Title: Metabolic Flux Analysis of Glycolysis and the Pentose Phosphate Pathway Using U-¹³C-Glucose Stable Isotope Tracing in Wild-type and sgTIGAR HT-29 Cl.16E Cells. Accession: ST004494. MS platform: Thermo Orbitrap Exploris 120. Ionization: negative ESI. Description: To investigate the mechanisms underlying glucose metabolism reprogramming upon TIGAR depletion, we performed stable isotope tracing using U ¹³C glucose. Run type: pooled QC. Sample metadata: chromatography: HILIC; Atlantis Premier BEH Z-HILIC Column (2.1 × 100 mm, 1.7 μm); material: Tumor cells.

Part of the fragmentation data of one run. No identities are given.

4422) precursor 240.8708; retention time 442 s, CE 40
+++ (40-100%): 202.079 203.087 240.871. ++ (10-40%): 201.072. + (0-10%): 65.999 162.894 222.859 225.026.

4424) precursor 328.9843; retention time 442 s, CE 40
+++ (40-100%): 59.014 202.079 203.087. ++ (10-40%): 141.017 201.071 246.982. + (0-10%): 116.887 128.121 162.983 168.041.

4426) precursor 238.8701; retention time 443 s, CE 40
+++ (40-100%): 202.079 203.087 223.029 238.870. ++ (10-40%): 201.072. + (0-10%): 91.022 147.837 160.893 202.024.

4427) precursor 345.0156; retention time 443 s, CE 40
+++ (40-100%): 59.014 202.079 203.087. ++ (10-40%): 141.017 201.072. + (0-10%): 69.894 86.967 125.130 128.027 133.829 246.982 256.814 295.132.

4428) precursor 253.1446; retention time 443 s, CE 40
+++ (40-100%): 202.079 203.087. ++ (10-40%): 201.072. + (0-10%): 70.085 71.087 72.942 209.156.

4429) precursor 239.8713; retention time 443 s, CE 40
+++ (40-100%): 202.079 203.087. ++ (10-40%): 201.071 224.030 239.872. + (0-10%): 119.131 161.895 202.979.

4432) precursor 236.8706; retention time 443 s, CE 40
+++ (40-100%): 116.929 202.079 203.087. ++ (10-40%): 201.072 236.870. + (0-10%): 69.973 104.122 158.893 194.983.

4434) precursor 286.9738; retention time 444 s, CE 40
+++ (40-100%): 202.079 203.087. ++ (10-40%): 59.014 201.072 204.972.

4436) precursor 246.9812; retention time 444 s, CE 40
+++ (40-100%): 59.014 202.079 203.087. ++ (10-40%): 141.017 201.071. + (0-10%): 53.018 182.054 202.103.

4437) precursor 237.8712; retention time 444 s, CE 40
+++ (40-100%): 202.079 203.087 237.871. ++ (10-40%): 159.895 201.072. + (0-10%): 74.091 101.923 116.929 117.929 219.860.

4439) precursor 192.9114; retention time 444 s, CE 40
+++ (40-100%): 174.900 192.911. ++ (10-40%): 59.014 60.048 175.908.

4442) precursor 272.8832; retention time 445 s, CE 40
+++ (40-100%): 116.929 202.079 203.087. ++ (10-40%): 201.071 272.884. + (0-10%): 164.096.

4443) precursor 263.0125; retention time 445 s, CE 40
+++ (40-100%): 59.014 202.079 203.087. ++ (10-40%): 141.017 201.072. + (0-10%): 62.059 85.040 106.952 171.182.

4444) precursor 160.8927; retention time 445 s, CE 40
+++ (40-100%): 160.893. ++ (10-40%): 66.010 116.929 118.016 133.027 145.027. + (0-10%): 61.960 116.919 120.103.

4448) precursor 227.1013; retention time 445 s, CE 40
+++ (40-100%): 145.098 202.079 203.087. ++ (10-40%): 201.071. + (0-10%): 59.014 69.018 80.967.

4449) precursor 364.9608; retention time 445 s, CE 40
+++ (40-100%): 202.079 203.087. ++ (10-40%): 59.014 78.959 200.954 201.072 282.957. + (0-10%): 201.025 212.914 228.234 318.889.

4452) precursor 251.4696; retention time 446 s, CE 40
+++ (40-100%): 202.079 203.086. ++ (10-40%): 78.959 84.991 110.036 201.071. + (0-10%): 67.030 127.921 198.906 202.103.

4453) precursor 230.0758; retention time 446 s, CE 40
+++ (40-100%): 61.988 202.079 203.087. ++ (10-40%): 201.071. + (0-10%): 51.957 145.099.

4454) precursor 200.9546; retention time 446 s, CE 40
+++ (40-100%): 59.014. + (0-10%): 75.894 78.959 135.168 157.036 158.894 159.016 161.173.

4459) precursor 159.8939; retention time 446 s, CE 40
+++ (40-100%): 133.027 159.894. ++ (10-40%): 66.010. + (0-10%): 61.989 79.880 142.892.

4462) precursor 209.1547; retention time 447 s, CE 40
+++ (40-100%): 202.079 203.087. ++ (10-40%): 121.030 201.072 209.155. + (0-10%): 95.103 120.022 182.818.

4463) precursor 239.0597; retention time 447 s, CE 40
+++ (40-100%): 202.079 203.087 223.029. ++ (10-40%): 160.893 201.071. + (0-10%): 74.991 88.035 91.022 176.894 203.250.

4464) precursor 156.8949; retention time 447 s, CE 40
+++ (40-100%): 59.014 156.895. ++ (10-40%): 112.923. + (0-10%): 91.984 131.091 139.892.

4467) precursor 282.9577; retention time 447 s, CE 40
+++ (40-100%): 78.959 202.079 203.087. ++ (10-40%): 59.014 200.956 201.072. + (0-10%): 177.035 186.044 201.027 202.056 243.033.

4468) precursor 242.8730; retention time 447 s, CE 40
+++ (40-100%): 202.079 203.087 242.873. ++ (10-40%): 201.071. + (0-10%): 145.098 164.895.

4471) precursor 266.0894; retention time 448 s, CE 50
+++ (40-100%): 202.079 203.087. ++ (10-40%): 201.071. + (0-10%): 61.989 108.052 133.055 134.047 163.985.

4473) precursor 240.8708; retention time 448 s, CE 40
+++ (40-100%): 202.079 203.087 240.871. ++ (10-40%): 162.893 201.071. + (0-10%): 56.061 62.957 197.154 225.027.

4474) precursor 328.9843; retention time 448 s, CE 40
+++ (40-100%): 59.014 202.079 203.087. ++ (10-40%): 141.017 201.071 246.982.

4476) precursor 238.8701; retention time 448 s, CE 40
+++ (40-100%): 202.079 203.087 223.029 238.871. ++ (10-40%): 160.893 201.072. + (0-10%): 74.991 81.067 91.022 91.069 116.928 154.062 202.054 203.050 223.054.

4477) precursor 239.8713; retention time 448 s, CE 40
+++ (40-100%): 202.079 203.087 239.871. ++ (10-40%): 201.072 224.030. + (0-10%): 81.991 111.974 161.895 235.841.

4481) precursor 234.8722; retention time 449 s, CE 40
+++ (40-100%): 202.079 203.087 234.872. ++ (10-40%): 201.072. + (0-10%): 59.014 114.934 156.895 219.082.

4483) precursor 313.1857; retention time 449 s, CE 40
+++ (40-100%): 145.098 202.079 203.087. ++ (10-40%): 201.072. + (0-10%): 224.991 233.039 313.187.

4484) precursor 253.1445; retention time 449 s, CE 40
+++ (40-100%): 202.079 203.087. ++ (10-40%): 201.071. + (0-10%): 129.913 209.154 219.080.

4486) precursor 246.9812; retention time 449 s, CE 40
+++ (40-100%): 59.014 202.079 203.087. ++ (10-40%): 141.016 201.072. + (0-10%): 101.055 199.904 202.103 246.982.

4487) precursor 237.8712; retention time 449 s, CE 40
+++ (40-100%): 202.079 203.087 237.871. ++ (10-40%): 201.072. + (0-10%): 116.929 117.929 134.071 159.895 219.859.

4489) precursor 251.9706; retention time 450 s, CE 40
+++ (40-100%): 78.959 202.079 203.087. ++ (10-40%): 110.036 201.071. + (0-10%): 67.030 84.990 92.991 95.090 198.906.

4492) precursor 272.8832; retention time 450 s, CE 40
+++ (40-100%): 116.929 202.079 203.087. ++ (10-40%): 201.071 272.884. + (0-10%): 92.979 229.160.

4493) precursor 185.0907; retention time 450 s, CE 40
+++ (40-100%): 145.098. ++ (10-40%): 96.594 97.270 111.722 181.061.

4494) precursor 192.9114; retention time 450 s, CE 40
+++ (40-100%): 174.900 192.911. + (0-10%): 76.962.

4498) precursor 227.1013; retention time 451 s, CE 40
+++ (40-100%): 145.098. ++ (10-40%): 202.079 203.087. + (0-10%): 59.014 201.071 227.102.

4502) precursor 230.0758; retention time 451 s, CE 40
+++ (40-100%): 61.988. ++ (10-40%): 202.079 203.087. + (0-10%): 145.099 201.072 230.076.

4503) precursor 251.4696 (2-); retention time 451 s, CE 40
+++ (40-100%): 78.959 202.079 203.087. ++ (10-40%): 84.991 110.036 201.071 278.872. + (0-10%): 54.899 56.401 67.030 72.226 103.899 198.906 208.278 240.916 241.385 271.061 291.938.

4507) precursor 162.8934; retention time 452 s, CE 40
+++ (40-100%): 162.893. ++ (10-40%): 61.989 135.043 145.891. + (0-10%): 72.907 118.992.

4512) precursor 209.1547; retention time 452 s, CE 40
+++ (40-100%): 202.079 203.087. ++ (10-40%): 121.029 201.072 209.155. + (0-10%): 53.072 88.980 120.022.

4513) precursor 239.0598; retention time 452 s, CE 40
+++ (40-100%): 202.079 203.086 223.028. ++ (10-40%): 201.072. + (0-10%): 54.067 74.991 91.022 116.929 154.062 160.893 206.998 223.054.

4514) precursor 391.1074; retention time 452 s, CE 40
+++ (40-100%): 202.079 203.087. ++ (10-40%): 145.098 201.071 227.101. + (0-10%): 50.931 59.014 201.051 214.133 219.081 289.753.

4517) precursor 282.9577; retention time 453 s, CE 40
+++ (40-100%): 202.079 203.087. ++ (10-40%): 59.014 78.959 200.955 201.071. + (0-10%): 201.026.

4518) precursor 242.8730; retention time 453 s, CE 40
+++ (40-100%): 202.079 203.087. ++ (10-40%): 201.072 242.874. + (0-10%): 75.939 145.099 164.896.

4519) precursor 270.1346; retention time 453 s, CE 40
+++ (40-100%): 202.079 203.087. ++ (10-40%): 201.071. + (0-10%): 61.075 202.103.

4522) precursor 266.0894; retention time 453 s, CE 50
+++ (40-100%): 202.079 203.087. ++ (10-40%): 201.072. + (0-10%): 53.937 78.041 134.048.

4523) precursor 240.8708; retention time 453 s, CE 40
+++ (40-100%): 202.079 203.087 240.871. ++ (10-40%): 201.072. + (0-10%): 162.894 197.154 225.027.

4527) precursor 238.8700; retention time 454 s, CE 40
+++ (40-100%): 202.079 203.088 223.028 238.870. ++ (10-40%): 201.072. + (0-10%): 61.989 74.991 91.022 116.929 160.893.

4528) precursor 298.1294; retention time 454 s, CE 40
+++ (40-100%): 202.079 203.087. ++ (10-40%): 201.071. + (0-10%): 58.012 59.908 254.141 298.130.

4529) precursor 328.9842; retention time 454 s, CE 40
+++ (40-100%): 202.079 203.087. ++ (10-40%): 59.014 141.017 201.071 246.981. + (0-10%): 79.050 145.099 245.259.

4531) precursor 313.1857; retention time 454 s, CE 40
+++ (40-100%): 145.098 202.079 203.087. ++ (10-40%): 201.071. + (0-10%): 59.048 307.327 313.185.

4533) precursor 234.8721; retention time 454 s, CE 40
+++ (40-100%): 202.079 203.087. ++ (10-40%): 201.071 234.872. + (0-10%): 156.895 201.028.

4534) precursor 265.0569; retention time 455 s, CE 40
+++ (40-100%): 202.079 203.087. ++ (10-40%): 96.960 96.970 201.072. + (0-10%): 78.959 145.098.

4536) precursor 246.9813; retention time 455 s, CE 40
+++ (40-100%): 59.014 202.079 203.087. ++ (10-40%): 141.017 201.071. + (0-10%): 117.123.

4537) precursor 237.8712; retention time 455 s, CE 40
+++ (40-100%): 202.079 203.087. ++ (10-40%): 201.072 237.871. + (0-10%): 116.929 117.929 159.895.

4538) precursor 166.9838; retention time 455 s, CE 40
+++ (40-100%): 148.973 166.984. ++ (10-40%): 68.996 138.952.
